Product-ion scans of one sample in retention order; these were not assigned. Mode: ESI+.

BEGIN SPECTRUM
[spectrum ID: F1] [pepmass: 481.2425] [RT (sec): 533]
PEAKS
123.0431 Th / 59,
137.0581 Th / 50,
153.0547 Th / 27,
163.0725 Th / 27,
179.0676 Th / 48,
179.1058 Th / 30,
181.0841 Th / 55,
193.0853 Th / 31,
195.0996 Th / 59,
209.0801 Th / 34,
223.0952 Th / 30,
235.1318 Th / 58,
237.1078 Th / 100,
238.1124 Th / 28,
249.1099 Th / 32,
251.1307 Th / 43,
295.1522 Th / 91,
349.1670 Th / 28,
353.1938 Th / 35,
479.2300 Th / 28,
479.3416 Th / 31,
481.2409 Th / 29
END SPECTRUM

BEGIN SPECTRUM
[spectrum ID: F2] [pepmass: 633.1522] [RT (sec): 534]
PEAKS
123.0432 Th / 10,
177.0904 Th / 4,
179.0660 Th / 5,
181.0852 Th / 4,
197.0774 Th / 5,
207.0994 Th / 6,
209.0806 Th / 6,
221.1175 Th / 8,
226.9561 Th / 4,
235.1251 Th / 4,
237.1114 Th / 11,
249.1120 Th / 4,
251.1287 Th / 5,
269.1352 Th / 6,
283.0824 Th / 4,
293.1379 Th / 5,
295.1540 Th / 8,
311.1542 Th / 5,
329.1589 Th / 5,
357.0665 Th / 6,
631.3339 Th / 6,
633.1508 Th / 100
END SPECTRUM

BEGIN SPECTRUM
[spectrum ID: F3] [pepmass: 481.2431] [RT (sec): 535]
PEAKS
121.0620 Th / 32,
123.0435 Th / 64,
137.0580 Th / 28,
163.0736 Th / 35,
179.0702 Th / 31,
179.1055 Th / 42,
181.0830 Th / 39,
184.8897 Th / 21,
193.0831 Th / 32,
195.1009 Th / 28,
221.1151 Th / 20,
223.0947 Th / 33,
235.1354 Th / 34,
237.1098 Th / 100,
249.1139 Th / 18,
251.1272 Th / 58,
265.1130 Th / 20,
293.1366 Th / 20,
295.1559 Th / 29,
353.1880 Th / 23,
367.1797 Th / 17,
479.2623 Th / 31
END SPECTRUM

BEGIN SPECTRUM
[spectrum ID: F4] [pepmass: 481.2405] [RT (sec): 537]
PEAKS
123.0427 Th / 92,
137.0584 Th / 24,
179.0663 Th / 23,
179.1059 Th / 29,
181.0839 Th / 100,
193.0858 Th / 52,
195.1028 Th / 47,
209.0833 Th / 22,
223.0940 Th / 43,
235.1266 Th / 31,
237.1121 Th / 96,
239.0884 Th / 35,
251.1227 Th / 32,
255.1235 Th / 25,
265.1057 Th / 25,
277.1420 Th / 27,
295.1495 Th / 78,
309.1652 Th / 24,
351.1793 Th / 36,
353.1933 Th / 26,
391.2118 Th / 22,
479.2617 Th / 30
END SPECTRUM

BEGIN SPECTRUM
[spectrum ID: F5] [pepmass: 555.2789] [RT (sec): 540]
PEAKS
123.0436 Th / 18,
137.0586 Th / 8,
179.1053 Th / 7,
181.0810 Th / 14,
193.0830 Th / 9,
195.1053 Th / 9,
197.0791 Th / 8,
209.0784 Th / 6,
209.1145 Th / 7,
211.0959 Th / 6,
223.0900 Th / 5,
237.1114 Th / 11,
251.1254 Th / 10,
255.1221 Th / 6,
267.1193 Th / 6,
279.1179 Th / 6,
295.1534 Th / 12,
307.1531 Th / 8,
311.1503 Th / 9,
553.2979 Th / 7,
553.3862 Th / 100,
555.2783 Th / 9
END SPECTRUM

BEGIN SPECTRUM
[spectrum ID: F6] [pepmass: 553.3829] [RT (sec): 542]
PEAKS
123.0433 Th / 9,
124.0478 Th / 2,
137.0615 Th / 2,
181.0853 Th / 7,
193.0833 Th / 4,
195.0982 Th / 6,
197.0756 Th / 5,
209.0789 Th / 3,
235.1309 Th / 3,
237.1108 Th / 8,
251.1292 Th / 4,
267.1244 Th / 4,
293.1371 Th / 3,
295.1133 Th / 2,
295.1485 Th / 3,
307.1513 Th / 3,
311.1471 Th / 2,
365.1935 Th / 2,
381.1890 Th / 2,
550.6296 Th / 6,
551.2708 Th / 2,
553.3814 Th / 100
END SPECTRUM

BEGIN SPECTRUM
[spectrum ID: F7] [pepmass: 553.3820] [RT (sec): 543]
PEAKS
123.0425 Th / 7,
137.0572 Th / 3,
163.0762 Th / 2,
177.0916 Th / 3,
181.0818 Th / 2,
193.0833 Th / 3,
195.1049 Th / 2,
197.0799 Th / 4,
211.0942 Th / 3,
221.1157 Th / 3,
235.1301 Th / 3,
237.1089 Th / 6,
251.1274 Th / 3,
253.1420 Th / 2,
267.1212 Th / 3,
279.1151 Th / 2,
281.1363 Th / 3,
295.1517 Th / 4,
550.6268 Th / 5,
551.2686 Th / 3,
551.6263 Th / 2,
553.3829 Th / 100
END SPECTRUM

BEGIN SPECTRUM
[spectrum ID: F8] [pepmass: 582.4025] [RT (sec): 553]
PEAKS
123.0430 Th / 3,
137.0589 Th / 3,
179.0712 Th / 2,
181.0826 Th / 2,
195.1028 Th / 2,
207.1018 Th / 2,
209.0763 Th / 3,
221.1169 Th / 2,
223.0941 Th / 2,
235.1316 Th / 2,
237.1071 Th / 4,
251.1269 Th / 3,
255.1199 Th / 2,
295.1182 Th / 2,
295.1523 Th / 3,
307.1548 Th / 2,
311.1481 Th / 3,
323.1483 Th / 2,
337.1593 Th / 2,
579.3403 Th / 2,
579.4032 Th / 2,
582.4033 Th / 100
END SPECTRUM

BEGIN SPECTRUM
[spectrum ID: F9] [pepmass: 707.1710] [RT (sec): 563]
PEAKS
123.0413 Th / 4,
137.0570 Th / 4,
195.1006 Th / 3,
197.0794 Th / 5,
207.0987 Th / 2,
209.0839 Th / 3,
223.0963 Th / 3,
226.9510 Th / 3,
237.1112 Th / 6,
239.0902 Th / 3,
251.1299 Th / 2,
253.1084 Th / 3,
255.1189 Th / 5,
293.1378 Th / 3,
295.1508 Th / 3,
307.1552 Th / 4,
309.1712 Th / 3,
351.1805 Th / 3,
357.0697 Th / 3,
409.2208 Th / 4,
705.3829 Th / 4,
707.1688 Th / 100
END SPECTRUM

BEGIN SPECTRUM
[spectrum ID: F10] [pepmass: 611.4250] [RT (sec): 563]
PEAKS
123.0430 Th / 4,
137.0598 Th / 3,
181.0844 Th / 3,
195.0987 Th / 3,
200.9518 Th / 3,
223.0953 Th / 2,
237.1143 Th / 2,
253.1061 Th / 2,
253.1435 Th / 2,
255.1251 Th / 2,
267.1235 Th / 3,
295.1543 Th / 5,
296.1595 Th / 2,
309.1714 Th / 3,
311.1481 Th / 3,
313.1647 Th / 2,
323.1458 Th / 4,
351.1722 Th / 2,
365.1945 Th / 2,
367.1737 Th / 2,
609.2895 Th / 2,
611.4237 Th / 100
END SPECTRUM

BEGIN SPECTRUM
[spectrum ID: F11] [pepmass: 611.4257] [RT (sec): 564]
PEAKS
123.0427 Th / 3,
137.0571 Th / 2,
181.0858 Th / 3,
195.0994 Th / 2,
197.0787 Th / 2,
200.9543 Th / 2,
209.0792 Th / 2,
211.0957 Th / 2,
221.1179 Th / 2,
223.0960 Th / 3,
235.1293 Th / 1,
237.1104 Th / 5,
239.0881 Th / 1,
251.1271 Th / 2,
295.1523 Th / 5,
309.1677 Th / 2,
311.1454 Th / 3,
323.1452 Th / 3,
325.1600 Th / 2,
337.1673 Th / 1,
351.1820 Th / 2,
611.4238 Th / 100
END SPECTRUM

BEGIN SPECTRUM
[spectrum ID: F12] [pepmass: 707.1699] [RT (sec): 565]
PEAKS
123.0439 Th / 16,
137.0560 Th / 12,
181.0858 Th / 15,
193.0831 Th / 5,
195.0975 Th / 10,
197.0789 Th / 10,
209.0756 Th / 5,
211.0971 Th / 5,
235.0959 Th / 6,
237.1099 Th / 16,
251.1276 Th / 6,
253.1094 Th / 5,
253.1461 Th / 5,
255.1217 Th / 5,
293.1283 Th / 5,
307.1518 Th / 5,
327.1775 Th / 5,
399.2039 Th / 5,
403.1912 Th / 5,
705.3981 Th / 8,
705.4890 Th / 6,
707.1687 Th / 100
END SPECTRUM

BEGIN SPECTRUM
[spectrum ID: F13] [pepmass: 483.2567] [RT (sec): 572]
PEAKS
123.0426 Th / 45,
137.0570 Th / 21,
163.0729 Th / 23,
177.0882 Th / 19,
179.0661 Th / 22,
181.0851 Th / 39,
193.0862 Th / 20,
195.0998 Th / 32,
197.0810 Th / 22,
209.0786 Th / 26,
223.0943 Th / 36,
235.1292 Th / 34,
237.1113 Th / 100,
251.1263 Th / 25,
253.1393 Th / 19,
265.1030 Th / 17,
277.1434 Th / 17,
279.1588 Th / 16,
295.1533 Th / 53,
351.1801 Th / 22,
481.2462 Th / 30,
483.2563 Th / 27
END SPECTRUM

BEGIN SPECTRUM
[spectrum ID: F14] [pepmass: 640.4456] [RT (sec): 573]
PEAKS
123.0432 Th / 6,
137.0600 Th / 5,
163.0715 Th / 3,
177.0915 Th / 2,
179.0680 Th / 4,
181.0865 Th / 4,
195.1010 Th / 4,
197.0778 Th / 5,
209.0773 Th / 4,
211.0974 Th / 4,
223.0947 Th / 3,
235.1331 Th / 3,
237.1122 Th / 7,
251.1262 Th / 3,
283.1172 Th / 4,
295.1523 Th / 6,
309.1334 Th / 3,
323.1458 Th / 4,
325.1600 Th / 3,
351.1860 Th / 4,
367.1727 Th / 2,
640.4432 Th / 100
END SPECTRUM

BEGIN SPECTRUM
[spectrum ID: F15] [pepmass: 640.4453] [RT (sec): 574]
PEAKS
123.0433 Th / 5,
137.0575 Th / 2,
193.0861 Th / 3,
195.1026 Th / 2,
197.0795 Th / 4,
209.0790 Th / 4,
211.0919 Th / 1,
225.0782 Th / 1,
235.1275 Th / 2,
237.1151 Th / 4,
251.1257 Th / 3,
255.1267 Th / 1,
267.1203 Th / 2,
283.1164 Th / 2,
293.1391 Th / 2,
295.1530 Th / 5,
309.1328 Th / 2,
311.1460 Th / 2,
351.1753 Th / 1,
367.1741 Th / 2,
369.1905 Th / 2,
640.4446 Th / 100
END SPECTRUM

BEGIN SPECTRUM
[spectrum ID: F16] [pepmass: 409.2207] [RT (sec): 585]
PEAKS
123.0439 Th / 24,
123.0825 Th / 10,
137.0608 Th / 9,
177.0913 Th / 9,
179.0695 Th / 53,
179.1037 Th / 13,
181.0827 Th / 11,
193.0835 Th / 18,
195.0993 Th / 33,
209.0781 Th / 16,
221.1136 Th / 11,
223.0949 Th / 31,
235.1350 Th / 15,
237.1117 Th / 100,
277.1411 Th / 10,
291.1578 Th / 11,
295.1542 Th / 10,
349.1688 Th / 14,
351.1787 Th / 21,
407.2054 Th / 9,
407.2424 Th / 12,
409.2207 Th / 33
END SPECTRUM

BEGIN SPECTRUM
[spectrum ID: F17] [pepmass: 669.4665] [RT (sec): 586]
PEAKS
123.0399 Th / 3,
137.0585 Th / 4,
181.0838 Th / 3,
193.0843 Th / 2,
195.1028 Th / 2,
197.0803 Th / 3,
211.0950 Th / 2,
223.0974 Th / 2,
226.9511 Th / 2,
237.1121 Th / 5,
253.1050 Th / 2,
255.1211 Th / 2,
295.1536 Th / 4,
311.1504 Th / 2,
323.1541 Th / 2,
325.1648 Th / 2,
341.1591 Th / 2,
351.1819 Th / 2,
353.1890 Th / 3,
369.1905 Th / 2,
385.1829 Th / 2,
669.4656 Th / 100
END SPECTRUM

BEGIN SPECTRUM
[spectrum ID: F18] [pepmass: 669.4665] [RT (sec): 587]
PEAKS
123.0436 Th / 4,
137.0588 Th / 1,
179.1055 Th / 2,
181.0853 Th / 3,
193.0845 Th / 2,
197.0786 Th / 3,
209.0806 Th / 2,
221.1183 Th / 1,
237.1105 Th / 6,
251.1247 Th / 2,
253.1074 Th / 1,
255.1228 Th / 1,
265.1053 Th / 1,
267.1212 Th / 1,
269.1392 Th / 1,
295.1493 Th / 3,
307.1558 Th / 1,
309.1671 Th / 2,
311.1489 Th / 3,
323.1476 Th / 3,
667.3232 Th / 2,
669.4661 Th / 100
END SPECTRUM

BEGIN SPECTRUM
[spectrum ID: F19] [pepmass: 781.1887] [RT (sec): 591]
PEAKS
137.0594 Th / 5,
179.0721 Th / 6,
195.1009 Th / 9,
197.0798 Th / 12,
209.0781 Th / 6,
216.9250 Th / 9,
223.0690 Th / 5,
223.0938 Th / 7,
226.9540 Th / 5,
237.1092 Th / 15,
267.1192 Th / 6,
269.1378 Th / 8,
311.1420 Th / 6,
329.1600 Th / 5,
353.1548 Th / 8,
365.1987 Th / 6,
369.1934 Th / 6,
381.1874 Th / 5,
385.1871 Th / 6,
387.1930 Th / 5,
441.2089 Th / 5,
781.1878 Th / 100
END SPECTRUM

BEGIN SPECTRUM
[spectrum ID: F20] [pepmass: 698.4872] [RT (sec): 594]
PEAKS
123.0425 Th / 10,
137.0571 Th / 5,
179.0685 Th / 4,
181.0832 Th / 4,
195.0994 Th / 5,
197.0802 Th / 5,
209.0808 Th / 5,
211.0981 Th / 3,
223.0982 Th / 5,
237.1112 Th / 8,
251.1269 Th / 4,
255.1221 Th / 3,
267.1218 Th / 6,
295.1530 Th / 9,
311.1489 Th / 4,
323.1443 Th / 6,
337.1641 Th / 4,
351.1752 Th / 6,
369.1857 Th / 4,
395.1687 Th / 3,
397.1747 Th / 3,
698.4866 Th / 100
END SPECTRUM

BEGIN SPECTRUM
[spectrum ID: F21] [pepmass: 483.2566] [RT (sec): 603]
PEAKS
123.0422 Th / 54,
137.0592 Th / 15,
179.0694 Th / 23,
181.0844 Th / 36,
193.0852 Th / 23,
195.0992 Th / 31,
197.0817 Th / 14,
209.0782 Th / 18,
223.0959 Th / 25,
235.1329 Th / 33,
237.1107 Th / 100,
238.1124 Th / 18,
251.1285 Th / 15,
293.1365 Th / 18,
295.1520 Th / 58,
309.1668 Th / 18,
311.1500 Th / 14,
351.1779 Th / 21,
353.1981 Th / 13,
481.2475 Th / 22,
481.2758 Th / 27,
483.2622 Th / 20
END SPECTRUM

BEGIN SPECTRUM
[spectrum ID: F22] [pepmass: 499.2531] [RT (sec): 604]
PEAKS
123.0427 Th / 66,
137.0582 Th / 29,
158.9657 Th / 16,
179.0692 Th / 31,
181.0846 Th / 52,
193.0859 Th / 17,
195.1010 Th / 46,
197.0786 Th / 17,
209.0797 Th / 21,
221.1145 Th / 17,
223.0961 Th / 23,
235.1308 Th / 23,
237.1116 Th / 100,
251.1271 Th / 34,
255.1212 Th / 18,
295.1516 Th / 20,
309.1670 Th / 23,
311.1472 Th / 24,
325.1598 Th / 20,
369.1892 Th / 26,
497.2646 Th / 24,
499.2540 Th / 19
END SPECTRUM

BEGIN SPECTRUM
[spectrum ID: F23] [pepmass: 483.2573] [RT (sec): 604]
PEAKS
123.0429 Th / 47,
137.0579 Th / 18,
177.0921 Th / 17,
179.0694 Th / 33,
179.1060 Th / 21,
181.0843 Th / 38,
193.0854 Th / 20,
195.1024 Th / 32,
197.0791 Th / 24,
209.0802 Th / 32,
223.0931 Th / 26,
235.1324 Th / 33,
237.1119 Th / 100,
238.1144 Th / 16,
251.1269 Th / 20,
267.1206 Th / 15,
277.1412 Th / 15,
295.1536 Th / 64,
309.1695 Th / 16,
311.1481 Th / 15,
351.1790 Th / 22,
483.2583 Th / 20
END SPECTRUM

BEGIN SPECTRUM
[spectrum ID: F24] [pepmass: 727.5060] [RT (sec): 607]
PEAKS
123.0443 Th / 8,
137.0578 Th / 4,
158.9660 Th / 3,
193.0853 Th / 4,
195.1003 Th / 4,
197.0813 Th / 3,
223.0948 Th / 3,
237.1103 Th / 6,
251.1262 Th / 4,
255.1211 Th / 3,
279.1194 Th / 4,
293.1402 Th / 3,
295.1540 Th / 7,
296.1595 Th / 4,
351.1769 Th / 4,
367.1710 Th / 3,
369.1931 Th / 4,
381.1902 Th / 4,
385.1857 Th / 4,
423.1974 Th / 3,
425.2173 Th / 5,
727.5059 Th / 100
END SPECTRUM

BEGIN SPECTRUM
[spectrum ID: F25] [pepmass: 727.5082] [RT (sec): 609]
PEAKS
123.0436 Th / 5,
137.0584 Th / 5,
163.0749 Th / 3,
181.0818 Th / 5,
193.0838 Th / 3,
197.0807 Th / 2,
209.0804 Th / 3,
235.1305 Th / 4,
237.1098 Th / 4,
251.1232 Th / 3,
255.1246 Th / 3,
295.1516 Th / 7,
311.1480 Th / 4,
323.1500 Th / 3,
325.1646 Th / 3,
329.1553 Th / 3,
351.1752 Th / 3,
367.1732 Th / 3,
369.1921 Th / 6,
381.1896 Th / 3,
425.2099 Th / 3,
727.5073 Th / 100
END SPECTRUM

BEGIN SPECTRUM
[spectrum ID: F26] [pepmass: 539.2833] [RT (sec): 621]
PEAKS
121.0617 Th / 19,
123.0438 Th / 55,
165.0533 Th / 20,
179.0714 Th / 26,
181.0853 Th / 37,
193.0835 Th / 33,
195.1005 Th / 50,
209.0788 Th / 22,
223.0971 Th / 27,
235.1333 Th / 33,
237.1119 Th / 100,
251.1238 Th / 29,
267.1228 Th / 19,
282.2821 Th / 19,
293.1368 Th / 33,
295.1543 Th / 52,
311.1486 Th / 21,
353.1956 Th / 22,
409.2238 Th / 17,
537.2678 Th / 27,
537.3091 Th / 24,
539.2804 Th / 32
END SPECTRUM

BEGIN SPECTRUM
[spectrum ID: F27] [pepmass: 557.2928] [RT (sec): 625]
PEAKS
123.0439 Th / 79,
137.0592 Th / 29,
179.0699 Th / 25,
181.0844 Th / 67,
193.0830 Th / 33,
195.1006 Th / 69,
197.0804 Th / 42,
209.0813 Th / 22,
211.0950 Th / 23,
226.9518 Th / 27,
235.1330 Th / 29,
237.1109 Th / 100,
251.1254 Th / 35,
253.1056 Th / 25,
255.1224 Th / 23,
267.1209 Th / 27,
295.1502 Th / 55,
309.1682 Th / 22,
311.1452 Th / 44,
369.1895 Th / 23,
427.2310 Th / 27,
557.2958 Th / 24
END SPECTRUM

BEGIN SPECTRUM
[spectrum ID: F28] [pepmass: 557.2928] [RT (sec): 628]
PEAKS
90.9793 Th / 21,
121.0628 Th / 22,
123.0434 Th / 96,
137.0592 Th / 44,
158.9654 Th / 36,
179.0690 Th / 47,
181.0853 Th / 70,
193.0829 Th / 26,
195.1004 Th / 69,
197.0794 Th / 57,
209.0793 Th / 42,
223.0947 Th / 23,
237.1110 Th / 100,
239.1275 Th / 32,
251.1278 Th / 27,
267.1210 Th / 38,
295.1521 Th / 42,
307.1526 Th / 22,
309.1684 Th / 23,
311.1447 Th / 39,
555.2811 Th / 22,
557.2938 Th / 36
END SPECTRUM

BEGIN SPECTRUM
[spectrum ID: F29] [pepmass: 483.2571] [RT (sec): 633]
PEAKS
123.0429 Th / 74,
137.0603 Th / 21,
177.0915 Th / 28,
179.0705 Th / 21,
181.0846 Th / 37,
193.0825 Th / 17,
195.0999 Th / 48,
209.0796 Th / 35,
221.1154 Th / 17,
223.0948 Th / 22,
235.1321 Th / 24,
237.1112 Th / 100,
238.1131 Th / 17,
251.1265 Th / 22,
253.1412 Th / 15,
277.1449 Th / 19,
295.1527 Th / 57,
351.1787 Th / 19,
353.1935 Th / 21,
481.2411 Th / 18,
481.2798 Th / 23,
483.2527 Th / 25
END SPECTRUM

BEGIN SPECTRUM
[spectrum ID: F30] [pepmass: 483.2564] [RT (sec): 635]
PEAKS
121.0624 Th / 18,
123.0432 Th / 44,
177.0888 Th / 17,
179.0693 Th / 25,
181.0849 Th / 47,
193.0849 Th / 19,
195.1014 Th / 34,
209.0795 Th / 23,
221.1140 Th / 24,
223.0955 Th / 23,
235.1321 Th / 20,
237.1110 Th / 100,
251.1256 Th / 27,
255.1220 Th / 16,
267.1237 Th / 21,
295.1538 Th / 59,
296.1540 Th / 17,
311.1459 Th / 16,
351.1783 Th / 25,
353.1922 Th / 21,
481.2478 Th / 23,
483.2601 Th / 32
END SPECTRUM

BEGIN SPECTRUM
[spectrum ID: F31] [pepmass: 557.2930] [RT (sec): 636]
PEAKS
123.0429 Th / 93,
137.0579 Th / 49,
158.9665 Th / 27,
179.0693 Th / 33,
181.0845 Th / 51,
193.0854 Th / 24,
195.0999 Th / 56,
216.9243 Th / 27,
221.1156 Th / 30,
223.0959 Th / 35,
226.9536 Th / 33,
235.1330 Th / 27,
237.1112 Th / 100,
238.1142 Th / 22,
253.1427 Th / 27,
255.1198 Th / 25,
293.1359 Th / 23,
295.1538 Th / 38,
311.1459 Th / 33,
555.2756 Th / 26,
555.3090 Th / 26,
557.2895 Th / 32
END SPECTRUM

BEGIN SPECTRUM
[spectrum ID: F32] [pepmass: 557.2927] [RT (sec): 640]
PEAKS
90.9786 Th / 22,
123.0439 Th / 83,
137.0591 Th / 51,
179.0695 Th / 28,
179.1055 Th / 24,
181.0849 Th / 89,
193.0856 Th / 47,
195.0995 Th / 53,
197.0799 Th / 42,
209.0766 Th / 24,
216.9238 Th / 22,
226.9512 Th / 41,
235.1323 Th / 34,
237.1112 Th / 100,
239.1254 Th / 26,
251.1270 Th / 68,
267.1211 Th / 32,
295.1520 Th / 60,
309.1658 Th / 28,
311.1489 Th / 60,
555.2730 Th / 36,
557.2936 Th / 47
END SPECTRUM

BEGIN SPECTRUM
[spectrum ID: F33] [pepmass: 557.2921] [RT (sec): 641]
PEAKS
123.0429 Th / 88,
137.0591 Th / 46,
158.9641 Th / 31,
179.0691 Th / 25,
179.1065 Th / 27,
181.0847 Th / 85,
193.0845 Th / 33,
195.1017 Th / 80,
197.0787 Th / 35,
209.0801 Th / 29,
221.1147 Th / 21,
226.9505 Th / 30,
235.1319 Th / 40,
237.1107 Th / 100,
239.1242 Th / 30,
251.1272 Th / 31,
255.1250 Th / 25,
295.1503 Th / 51,
311.1460 Th / 34,
367.1711 Th / 24,
555.2947 Th / 28,
557.2919 Th / 38
END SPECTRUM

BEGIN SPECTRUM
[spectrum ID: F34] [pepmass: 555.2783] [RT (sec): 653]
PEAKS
123.0436 Th / 83,
137.0569 Th / 33,
158.9667 Th / 27,
177.0916 Th / 22,
179.0694 Th / 29,
181.0849 Th / 72,
193.0843 Th / 21,
195.1011 Th / 45,
197.0801 Th / 28,
209.0787 Th / 26,
216.9207 Th / 21,
223.0940 Th / 24,
235.1324 Th / 26,
237.1111 Th / 100,
251.1282 Th / 38,
253.1037 Th / 24,
293.1372 Th / 20,
295.1507 Th / 47,
309.1660 Th / 27,
311.1534 Th / 27,
353.1950 Th / 22,
553.2935 Th / 32
END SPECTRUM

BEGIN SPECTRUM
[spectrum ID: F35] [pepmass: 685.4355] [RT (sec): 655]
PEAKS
123.0414 Th / 6,
137.0585 Th / 6,
158.9657 Th / 3,
181.0853 Th / 7,
195.0993 Th / 4,
197.0787 Th / 4,
209.0811 Th / 6,
223.0943 Th / 3,
226.9527 Th / 4,
237.1116 Th / 7,
255.1204 Th / 3,
295.1512 Th / 5,
311.1483 Th / 5,
323.1478 Th / 5,
325.1645 Th / 6,
329.1579 Th / 4,
369.1858 Th / 4,
379.1731 Th / 3,
381.1906 Th / 4,
385.1849 Th / 4,
683.3766 Th / 4,
685.4366 Th / 100
END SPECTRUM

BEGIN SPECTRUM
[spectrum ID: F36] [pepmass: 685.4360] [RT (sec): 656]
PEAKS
123.0430 Th / 7,
137.0586 Th / 3,
181.0854 Th / 4,
193.0838 Th / 3,
197.0800 Th / 4,
207.1024 Th / 2,
209.0806 Th / 2,
226.9487 Th / 3,
237.1121 Th / 6,
253.1443 Th / 3,
255.1210 Th / 2,
295.1536 Th / 5,
311.1469 Th / 4,
323.1426 Th / 2,
329.1578 Th / 3,
353.1978 Th / 2,
367.1743 Th / 3,
369.1899 Th / 4,
383.2046 Th / 2,
385.1838 Th / 4,
683.3629 Th / 2,
685.4359 Th / 100
END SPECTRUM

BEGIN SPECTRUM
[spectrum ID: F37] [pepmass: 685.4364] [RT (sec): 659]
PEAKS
123.0434 Th / 2,
137.0604 Th / 1,
179.1068 Th / 1,
181.0837 Th / 2,
195.0990 Th / 1,
197.0797 Th / 2,
209.0806 Th / 1,
211.0952 Th / 1,
216.9251 Th / 1,
226.9538 Th / 2,
237.1114 Th / 3,
251.1265 Th / 1,
255.1211 Th / 1,
295.1516 Th / 2,
323.1461 Th / 2,
325.1634 Th / 1,
329.1592 Th / 1,
369.1878 Th / 1,
381.1906 Th / 1,
385.1826 Th / 1,
683.4403 Th / 1,
685.4363 Th / 100
END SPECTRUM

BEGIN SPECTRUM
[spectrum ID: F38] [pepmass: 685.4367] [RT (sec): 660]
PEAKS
123.0426 Th / 3,
137.0592 Th / 2,
158.9646 Th / 2,
179.0658 Th / 2,
181.0845 Th / 2,
193.0858 Th / 1,
195.1012 Th / 2,
197.0796 Th / 1,
209.0794 Th / 2,
211.0949 Th / 1,
216.9232 Th / 1,
226.9543 Th / 2,
237.1089 Th / 3,
255.1221 Th / 2,
295.1501 Th / 2,
311.1472 Th / 3,
323.1484 Th / 2,
325.1686 Th / 2,
341.1635 Th / 1,
381.1915 Th / 2,
385.1867 Th / 2,
685.4358 Th / 100
END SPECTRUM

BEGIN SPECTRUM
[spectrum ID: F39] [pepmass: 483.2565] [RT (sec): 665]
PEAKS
123.0432 Th / 40,
137.0585 Th / 22,
177.0898 Th / 12,
179.0681 Th / 32,
179.1049 Th / 13,
181.0847 Th / 44,
193.0840 Th / 32,
195.1005 Th / 48,
197.0800 Th / 17,
209.0806 Th / 23,
223.0955 Th / 22,
235.1308 Th / 20,
237.1107 Th / 100,
251.1289 Th / 20,
277.1430 Th / 13,
295.1536 Th / 48,
309.1710 Th / 12,
351.1828 Th / 12,
353.1935 Th / 14,
481.2383 Th / 17,
481.2787 Th / 24,
483.2537 Th / 25
END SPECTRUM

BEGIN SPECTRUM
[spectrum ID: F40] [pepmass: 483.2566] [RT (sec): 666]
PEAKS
123.0430 Th / 48,
137.0584 Th / 18,
177.0904 Th / 22,
179.0699 Th / 24,
179.1047 Th / 17,
181.0858 Th / 42,
193.0855 Th / 27,
195.1005 Th / 38,
209.0796 Th / 29,
209.1159 Th / 17,
223.0940 Th / 20,
235.1312 Th / 21,
237.1113 Th / 100,
238.1149 Th / 18,
251.1268 Th / 27,
293.1380 Th / 15,
295.1523 Th / 67,
351.1785 Th / 24,
353.1901 Th / 15,
481.2422 Th / 25,
481.2779 Th / 19,
483.2563 Th / 31
END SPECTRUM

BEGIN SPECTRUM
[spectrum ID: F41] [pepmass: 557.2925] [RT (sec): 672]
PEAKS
123.0423 Th / 86,
137.0583 Th / 42,
158.9651 Th / 24,
179.0706 Th / 31,
181.0844 Th / 69,
193.0846 Th / 42,
195.1007 Th / 58,
197.0802 Th / 47,
209.0793 Th / 36,
223.0951 Th / 44,
226.9530 Th / 27,
235.1315 Th / 32,
237.1109 Th / 100,
251.1261 Th / 33,
253.1436 Th / 27,
255.1217 Th / 25,
295.1536 Th / 75,
311.1470 Th / 31,
367.2098 Th / 24,
555.2820 Th / 29,
555.3082 Th / 31,
557.2952 Th / 25
END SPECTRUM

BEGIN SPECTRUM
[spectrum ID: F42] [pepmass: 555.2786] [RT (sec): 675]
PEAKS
90.9786 Th / 23,
123.0429 Th / 69,
137.0592 Th / 55,
179.0694 Th / 27,
179.1039 Th / 23,
181.0847 Th / 56,
193.0831 Th / 24,
195.1012 Th / 46,
197.0792 Th / 27,
216.9216 Th / 25,
235.1334 Th / 27,
237.1117 Th / 100,
251.1260 Th / 39,
253.1034 Th / 31,
255.1211 Th / 23,
267.1235 Th / 22,
295.1526 Th / 60,
309.1324 Th / 23,
309.1693 Th / 33,
311.1464 Th / 43,
553.2996 Th / 35,
555.2749 Th / 29
END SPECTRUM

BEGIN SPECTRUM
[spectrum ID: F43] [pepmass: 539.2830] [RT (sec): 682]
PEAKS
123.0424 Th / 39,
137.0585 Th / 18,
179.0684 Th / 16,
181.0837 Th / 40,
193.0843 Th / 21,
195.0992 Th / 31,
197.0782 Th / 12,
200.9547 Th / 15,
223.0951 Th / 16,
235.1327 Th / 17,
237.1104 Th / 66,
251.1266 Th / 14,
279.1239 Th / 13,
282.2812 Th / 100,
283.2837 Th / 23,
293.1369 Th / 13,
295.1493 Th / 35,
299.3053 Th / 17,
307.1513 Th / 13,
353.1948 Th / 13,
537.2678 Th / 13,
539.2801 Th / 22
END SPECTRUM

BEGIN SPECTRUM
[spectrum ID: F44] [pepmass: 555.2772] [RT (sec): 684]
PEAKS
123.0421 Th / 100,
137.0584 Th / 49,
158.9661 Th / 44,
177.0897 Th / 32,
179.0675 Th / 53,
181.0839 Th / 74,
193.0851 Th / 41,
195.1004 Th / 79,
197.0788 Th / 40,
209.0794 Th / 39,
235.1306 Th / 39,
237.1114 Th / 76,
239.1248 Th / 34,
251.1276 Th / 54,
255.1220 Th / 28,
277.1414 Th / 28,
293.1380 Th / 35,
295.1517 Th / 76,
311.1458 Th / 47,
351.1742 Th / 32,
369.1878 Th / 30,
553.2969 Th / 43
END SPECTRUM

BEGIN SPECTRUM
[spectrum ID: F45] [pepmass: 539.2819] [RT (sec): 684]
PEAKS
123.0428 Th / 68,
137.0582 Th / 26,
179.0678 Th / 25,
179.1056 Th / 21,
181.0836 Th / 60,
193.0838 Th / 31,
195.1007 Th / 39,
223.0948 Th / 19,
235.1303 Th / 26,
237.1102 Th / 68,
251.1287 Th / 26,
267.1237 Th / 21,
282.2798 Th / 100,
283.2829 Th / 22,
293.1397 Th / 19,
295.1521 Th / 65,
299.3086 Th / 20,
309.1648 Th / 19,
351.1779 Th / 27,
353.1965 Th / 19,
537.2711 Th / 24,
539.2808 Th / 41
END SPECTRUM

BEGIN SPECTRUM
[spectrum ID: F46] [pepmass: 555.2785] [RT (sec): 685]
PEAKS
123.0431 Th / 100,
137.0591 Th / 29,
158.9657 Th / 32,
177.0911 Th / 29,
179.0679 Th / 26,
179.1048 Th / 27,
181.0847 Th / 79,
193.0852 Th / 32,
195.1004 Th / 75,
197.0792 Th / 46,
209.0805 Th / 38,
223.0940 Th / 34,
235.1314 Th / 27,
237.1115 Th / 79,
251.1258 Th / 45,
253.1051 Th / 30,
267.1188 Th / 23,
295.1533 Th / 62,
309.1686 Th / 28,
311.1474 Th / 35,
351.1795 Th / 29,
553.2924 Th / 29
END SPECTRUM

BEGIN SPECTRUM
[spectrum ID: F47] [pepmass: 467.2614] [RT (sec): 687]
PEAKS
123.0433 Th / 55,
137.0588 Th / 23,
177.0907 Th / 24,
179.0701 Th / 56,
181.0856 Th / 45,
193.0848 Th / 38,
195.0992 Th / 55,
197.0753 Th / 22,
209.0788 Th / 32,
219.0999 Th / 20,
223.0945 Th / 44,
235.1309 Th / 33,
237.1119 Th / 100,
238.1156 Th / 25,
249.1101 Th / 23,
277.1423 Th / 40,
293.1345 Th / 26,
295.1521 Th / 49,
335.1826 Th / 19,
405.2287 Th / 20,
465.2448 Th / 58,
467.2611 Th / 36
END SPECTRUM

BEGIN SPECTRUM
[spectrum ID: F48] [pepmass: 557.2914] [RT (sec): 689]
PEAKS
123.0423 Th / 52,
137.0592 Th / 46,
158.9651 Th / 55,
179.0700 Th / 33,
181.0852 Th / 75,
193.0849 Th / 35,
195.0995 Th / 59,
197.0794 Th / 41,
211.0967 Th / 34,
223.0960 Th / 32,
226.9516 Th / 30,
235.1307 Th / 34,
237.1096 Th / 100,
239.1241 Th / 29,
251.1254 Th / 42,
253.1409 Th / 43,
255.1221 Th / 31,
267.1221 Th / 28,
295.1521 Th / 84,
309.1667 Th / 42,
311.1488 Th / 57,
557.2948 Th / 39
END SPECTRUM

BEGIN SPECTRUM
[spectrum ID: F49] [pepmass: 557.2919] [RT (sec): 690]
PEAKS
123.0431 Th / 100,
137.0584 Th / 28,
158.9659 Th / 36,
181.0826 Th / 61,
193.0852 Th / 38,
195.0997 Th / 57,
197.0808 Th / 48,
209.0790 Th / 30,
211.0947 Th / 30,
235.1322 Th / 26,
237.1102 Th / 94,
239.1249 Th / 27,
251.1286 Th / 38,
253.1440 Th / 26,
267.1192 Th / 24,
283.1157 Th / 26,
295.1505 Th / 58,
309.1615 Th / 31,
311.1481 Th / 30,
367.1706 Th / 28,
555.2725 Th / 43,
557.2914 Th / 36
END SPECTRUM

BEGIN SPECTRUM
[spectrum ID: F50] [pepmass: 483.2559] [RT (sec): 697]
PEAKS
123.0427 Th / 86,
137.0587 Th / 38,
179.0686 Th / 67,
179.1063 Th / 23,
181.0840 Th / 65,
193.0846 Th / 26,
195.1006 Th / 75,
209.0795 Th / 37,
209.1158 Th / 21,
223.0936 Th / 30,
235.1326 Th / 57,
237.1104 Th / 100,
251.1280 Th / 32,
291.1584 Th / 23,
293.1360 Th / 24,
295.1516 Th / 97,
296.1548 Th / 22,
309.1659 Th / 22,
351.1772 Th / 27,
353.1961 Th / 21,
481.2707 Th / 31,
483.2588 Th / 37
END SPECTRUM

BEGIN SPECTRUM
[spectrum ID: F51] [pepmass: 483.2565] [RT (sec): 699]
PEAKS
123.0425 Th / 56,
137.0593 Th / 20,
179.0690 Th / 29,
181.0830 Th / 39,
193.0845 Th / 22,
195.1001 Th / 34,
197.0789 Th / 16,
209.0803 Th / 20,
221.1132 Th / 13,
223.0947 Th / 25,
235.1323 Th / 23,
237.1107 Th / 100,
251.1293 Th / 20,
253.1416 Th / 17,
293.1381 Th / 16,
295.1525 Th / 59,
309.1671 Th / 12,
351.1808 Th / 19,
353.1930 Th / 14,
481.2399 Th / 22,
481.2790 Th / 18,
483.2565 Th / 19
END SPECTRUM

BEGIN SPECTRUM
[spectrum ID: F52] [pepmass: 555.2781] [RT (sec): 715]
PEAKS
121.0620 Th / 27,
123.0434 Th / 73,
137.0580 Th / 33,
158.9645 Th / 36,
179.0695 Th / 41,
181.0843 Th / 89,
193.0839 Th / 36,
195.1008 Th / 80,
197.0796 Th / 48,
209.0798 Th / 54,
223.0952 Th / 36,
226.9513 Th / 47,
235.1324 Th / 43,
237.1112 Th / 100,
251.1260 Th / 65,
253.1390 Th / 31,
255.1209 Th / 37,
295.1506 Th / 81,
309.1669 Th / 35,
367.2076 Th / 25,
553.3005 Th / 51,
555.2852 Th / 31
END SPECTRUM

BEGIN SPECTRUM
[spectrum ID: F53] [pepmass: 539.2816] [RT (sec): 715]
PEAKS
123.0432 Th / 72,
137.0573 Th / 35,
179.0701 Th / 46,
181.0851 Th / 63,
193.0841 Th / 48,
195.1020 Th / 49,
197.0793 Th / 24,
209.0787 Th / 34,
223.0943 Th / 31,
235.0972 Th / 25,
235.1317 Th / 46,
237.1105 Th / 100,
251.1257 Th / 46,
277.1393 Th / 22,
282.2829 Th / 29,
293.1366 Th / 27,
295.1515 Th / 68,
351.1812 Th / 29,
353.1913 Th / 28,
537.2693 Th / 23,
537.2986 Th / 33,
539.2809 Th / 33
END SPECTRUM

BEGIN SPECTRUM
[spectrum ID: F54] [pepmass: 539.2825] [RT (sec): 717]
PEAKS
123.0429 Th / 100,
137.0593 Th / 26,
179.0688 Th / 31,
181.0855 Th / 59,
193.0844 Th / 43,
195.1008 Th / 49,
197.0790 Th / 30,
209.0821 Th / 27,
221.1151 Th / 28,
223.0931 Th / 31,
235.1311 Th / 49,
237.1083 Th / 74,
251.1258 Th / 35,
277.1425 Th / 40,
282.2828 Th / 30,
293.1380 Th / 35,
295.1520 Th / 71,
307.1554 Th / 28,
351.1772 Th / 32,
353.1952 Th / 27,
537.3065 Th / 39,
539.2854 Th / 61
END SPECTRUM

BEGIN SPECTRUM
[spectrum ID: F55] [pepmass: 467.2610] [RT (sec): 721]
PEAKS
123.0427 Th / 45,
137.0603 Th / 23,
177.0909 Th / 28,
179.0686 Th / 27,
181.0846 Th / 22,
193.0852 Th / 21,
195.1009 Th / 40,
205.0820 Th / 21,
209.0792 Th / 38,
221.1142 Th / 21,
223.0939 Th / 44,
235.1320 Th / 39,
237.1112 Th / 100,
251.1275 Th / 22,
293.1386 Th / 31,
295.1530 Th / 75,
309.1679 Th / 19,
349.2010 Th / 21,
351.1765 Th / 20,
407.2090 Th / 24,
465.2409 Th / 45,
467.2610 Th / 34
END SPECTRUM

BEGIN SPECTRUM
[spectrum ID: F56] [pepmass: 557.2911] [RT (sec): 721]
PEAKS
90.9773 Th / 28,
123.0432 Th / 84,
137.0571 Th / 40,
158.9656 Th / 29,
179.0703 Th / 40,
181.0853 Th / 81,
193.0858 Th / 24,
195.1002 Th / 59,
197.0781 Th / 26,
209.0807 Th / 30,
223.0945 Th / 28,
226.9511 Th / 49,
235.1291 Th / 28,
237.1103 Th / 100,
251.1263 Th / 29,
253.1042 Th / 24,
293.1367 Th / 25,
295.1535 Th / 75,
311.1484 Th / 32,
351.1776 Th / 25,
425.2167 Th / 25,
555.2739 Th / 32
END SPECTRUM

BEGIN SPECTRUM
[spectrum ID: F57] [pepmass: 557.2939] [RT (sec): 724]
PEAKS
123.0427 Th / 100,
137.0599 Th / 43,
158.9642 Th / 32,
177.0879 Th / 28,
179.0692 Th / 55,
181.0849 Th / 67,
183.0641 Th / 30,
193.0851 Th / 54,
195.0994 Th / 82,
197.0782 Th / 52,
209.0785 Th / 41,
216.9220 Th / 29,
226.9536 Th / 50,
235.1294 Th / 36,
237.1100 Th / 94,
253.1442 Th / 42,
255.1216 Th / 31,
295.1523 Th / 89,
311.1501 Th / 38,
351.1835 Th / 31,
555.3088 Th / 42,
557.2902 Th / 56
END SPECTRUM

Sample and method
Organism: Ceratotherium simum simum
Mass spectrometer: maXis
Preparation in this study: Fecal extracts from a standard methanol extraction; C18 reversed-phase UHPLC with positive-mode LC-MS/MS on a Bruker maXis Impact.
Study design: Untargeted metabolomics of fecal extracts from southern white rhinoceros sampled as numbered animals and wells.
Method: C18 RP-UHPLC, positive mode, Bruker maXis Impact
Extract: methanol
Material: feces
Project: SD Zoo - TheWilds - Maxis
